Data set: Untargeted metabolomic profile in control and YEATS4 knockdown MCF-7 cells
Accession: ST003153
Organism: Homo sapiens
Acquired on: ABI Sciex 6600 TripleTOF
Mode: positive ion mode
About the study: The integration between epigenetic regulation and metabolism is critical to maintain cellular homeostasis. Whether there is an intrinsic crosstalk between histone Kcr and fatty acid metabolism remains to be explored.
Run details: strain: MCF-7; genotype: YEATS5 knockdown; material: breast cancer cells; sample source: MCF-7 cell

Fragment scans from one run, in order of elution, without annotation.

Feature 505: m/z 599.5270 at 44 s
very strong (over 50%): 577.540 | strong (15 to 50%): 599.523 | medium (4 to 15%): 313.286; 239.244; 95.088

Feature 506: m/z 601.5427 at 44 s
very strong (over 50%): 601.545 | medium (4 to 15%): 599.523; 81.072 | weak (up to 4%): 263.251; 313.288; 95.089; 265.261; 109.105; 123.120; 83.086; 67.058; 93.074; 97.106; 135.121; 314.284; 69.073; 105.072; 107.089; 121.103; 149.139; 339.309; 91.056

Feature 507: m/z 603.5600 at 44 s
very strong (over 50%): 603.563 | medium (4 to 15%): 265.261 | weak (up to 4%): 601.545; 95.088; 83.089; 109.102; 81.073; 121.103; 97.100; 67.055; 135.118; 247.253; 111.120; 123.120; 69.070; 149.137; 151.155; 153.133; 107.090

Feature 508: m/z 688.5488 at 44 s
very strong (over 50%): 603.563 | medium (4 to 15%): 133.090; 688.548

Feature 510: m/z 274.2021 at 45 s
very strong (over 50%): 144.087 | strong (15 to 50%): 86.100 | medium (4 to 15%): 69.073; 161.115

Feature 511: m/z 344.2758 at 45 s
very strong (over 50%): 240.278; 298.264; 344.272 | strong (15 to 50%): 87.030; 95.086; 97.103; 81.071; 83.087; 69.074; 58.997; 76.024; 255.221; 101.044; 98.986 | medium (4 to 15%): 67.056; 327.241; 109.105; 137.140; 88.023; 55.056; 71.084; 86.095

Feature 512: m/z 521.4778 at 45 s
very strong (over 50%): 521.481 | strong (15 to 50%): 95.088 | medium (4 to 15%): 109.104; 81.071; 83.086; 71.087; 69.073; 111.120; 97.103; 123.120; 57.070; 135.125; 121.105; 237.229; 85.102; 137.136; 211.219; 219.218 | weak (up to 4%): 67.055; 183.181; 240.276; 191.183

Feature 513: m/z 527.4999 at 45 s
very strong (over 50%): 527.493; 521.481 | strong (15 to 50%): 271.244 | medium (4 to 15%): 188.075; 300.299; 509.490; 60.044; 130.069; 209.197; 254.232; 95.089; 97.103; 121.103; 131.071; 135.121; 187.070; 193.207; 205.097; 228.208; 229.243; 282.281; 318.318

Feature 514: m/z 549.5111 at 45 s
very strong (over 50%): 549.509 | medium (4 to 15%): 95.086; 71.088; 109.105 | weak (up to 4%): 81.073; 123.119; 83.087; 265.261; 211.213; 69.072; 237.227; 97.103; 85.104; 57.072; 111.118; 137.138; 239.244; 135.121; 121.103; 149.136; 67.059; 125.135

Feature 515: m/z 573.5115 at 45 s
very strong (over 50%): 573.512; 549.506 | medium (4 to 15%): 95.089; 81.072; 237.225; 135.121; 83.089; 263.244; 123.119; 137.138 | weak (up to 4%): 97.105; 109.104; 111.121; 211.213; 71.087; 121.103; 133.103; 149.141

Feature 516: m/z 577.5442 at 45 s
very strong (over 50%): 577.541 | weak (up to 4%): 239.246; 95.086; 265.261; 81.072; 109.104; 83.086; 85.102; 71.087; 97.103; 69.072; 67.055; 57.071; 123.120; 121.103; 111.121; 135.121; 247.249; 137.138; 151.152; 165.168

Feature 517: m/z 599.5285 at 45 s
very strong (over 50%): 577.541 | medium (4 to 15%): 599.530

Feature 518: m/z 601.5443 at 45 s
very strong (over 50%): 601.545 | medium (4 to 15%): 599.513; 95.089; 265.266; 83.090; 313.288 | weak (up to 4%): 67.056; 69.073; 81.072; 121.103; 123.119; 149.141; 263.253; 55.053; 71.088; 93.070; 97.107; 99.078; 107.090; 109.105; 111.123; 119.090

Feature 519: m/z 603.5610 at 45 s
very strong (over 50%): 603.560 | medium (4 to 15%): 265.264 | weak (up to 4%): 601.538; 247.253; 121.105; 109.104; 83.086; 97.105; 81.073; 95.086; 69.072; 135.123; 123.119; 67.054; 71.087; 111.115; 113.099; 149.137; 177.169; 79.056; 163.153; 165.166

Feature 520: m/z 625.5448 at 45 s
very strong (over 50%): 603.556 | strong (15 to 50%): 625.543 | medium (4 to 15%): 265.264; 339.301

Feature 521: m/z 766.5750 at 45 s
very strong (over 50%): 577.544 | strong (15 to 50%): 766.568 | medium (4 to 15%): 749.528

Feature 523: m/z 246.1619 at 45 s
very strong (over 50%): 58.996; 142.165; 81.072; 69.071; 86.992; 83.086; 67.056 | strong (15 to 50%): 55.057; 200.154; 105.003; 76.025; 116.059; 101.045; 57.071; 229.134; 88.026; 99.029; 61.012 | medium (4 to 15%): 79.060; 74.009; 90.041; 57.988

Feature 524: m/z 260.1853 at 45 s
very strong (over 50%): 144.083 | strong (15 to 50%): 72.081 | medium (4 to 15%): 156.178; 55.056; 69.070; 83.086; 58.996; 67.058; 81.073

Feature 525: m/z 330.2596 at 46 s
very strong (over 50%): 226.261; 69.071; 284.249 | strong (15 to 50%): 330.258; 81.074; 83.091; 95.089; 109.105; 86.096; 312.123; 87.031; 144.085; 67.058; 182.088; 76.023 | medium (4 to 15%): 97.103; 157.136; 57.071; 58.997; 101.046; 111.119; 313.231

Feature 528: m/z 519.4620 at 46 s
very strong (over 50%): 519.461 | strong (15 to 50%): 237.235; 69.071; 81.072; 133.090; 268.310; 67.054; 83.086; 93.072; 95.089; 97.107; 109.111; 111.124; 113.100; 121.101; 123.122; 125.137; 135.128; 137.138; 188.074; 219.230; 263.253

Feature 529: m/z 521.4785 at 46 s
very strong (over 50%): 521.478 | strong (15 to 50%): 83.087; 95.088 | medium (4 to 15%): 71.088; 211.212; 109.105; 81.072; 135.121; 69.071; 105.068; 121.104; 123.119; 57.071; 67.058; 85.105; 97.107; 111.121; 237.235; 239.250; 43.057; 89.066; 137.135

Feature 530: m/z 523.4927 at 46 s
very strong (over 50%): 523.492; 521.474 | strong (15 to 50%): 83.090; 95.089 | medium (4 to 15%): 57.073; 69.074; 71.088; 85.103; 99.117; 109.105; 113.133; 123.123; 211.214; 81.072; 97.105; 101.055; 111.122; 137.138; 145.107; 205.103; 239.255; 240.240

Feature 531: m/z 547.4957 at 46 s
very strong (over 50%): 547.498 | medium (4 to 15%): 237.233; 95.086; 109.105; 97.103; 81.070; 135.123; 523.485; 67.056; 83.089; 111.122; 121.108; 219.220 | weak (up to 4%): 69.073; 71.087; 86.100; 93.074; 107.092; 120.084; 123.116; 149.137; 209.195

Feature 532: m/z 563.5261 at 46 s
very strong (over 50%): 563.529 | strong (15 to 50%): 547.491 | medium (4 to 15%): 57.069; 81.070; 85.103; 95.089; 97.063; 109.101; 149.854; 237.224; 265.261; 267.215; 313.126; 418.299; 515.749; 121.106; 127.119; 133.087; 138.043; 139.067; 145.099; 168.077

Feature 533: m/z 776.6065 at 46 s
very strong (over 50%): 759.579; 89.062 | strong (15 to 50%): 133.090; 591.389; 257.254; 177.120; 301.281; 604.561 | medium (4 to 15%): 113.136; 117.094; 213.231; 221.147; 309.207; 345.315; 547.350; 563.539; 161.125; 170.842; 219.134; 224.183; 240.007; 244.878

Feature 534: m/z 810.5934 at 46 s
very strong (over 50%): 810.586 | strong (15 to 50%): 793.579; 776.616 | medium (4 to 15%): 309.202; 431.211; 133.088; 155.073; 241.119; 259.133; 517.244; 759.552; 291.245; 327.154; 345.169; 449.215; 499.226; 603.307; 707.349; 793.378 | weak (up to 4%): 173.085; 175.098; 177.122

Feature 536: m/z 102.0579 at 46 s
very strong (over 50%): 74.027; 56.052 | strong (15 to 50%): 44.051 | medium (4 to 15%): 46.030; 84.048; 60.047; 43.018; 85.032; 102.058

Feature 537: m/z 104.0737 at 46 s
very strong (over 50%): 44.050

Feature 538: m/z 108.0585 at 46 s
very strong (over 50%): 81.046 | strong (15 to 50%): 54.035 | medium (4 to 15%): 93.059

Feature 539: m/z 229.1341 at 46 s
very strong (over 50%): 67.058; 81.045; 55.053; 69.074; 91.056; 92.060; 95.086; 57.070; 83.087; 96.089; 109.108; 182.085; 183.091 | strong (15 to 50%): 43.056; 71.050; 73.011; 86.064; 93.070; 107.089; 110.108; 149.129; 166.164
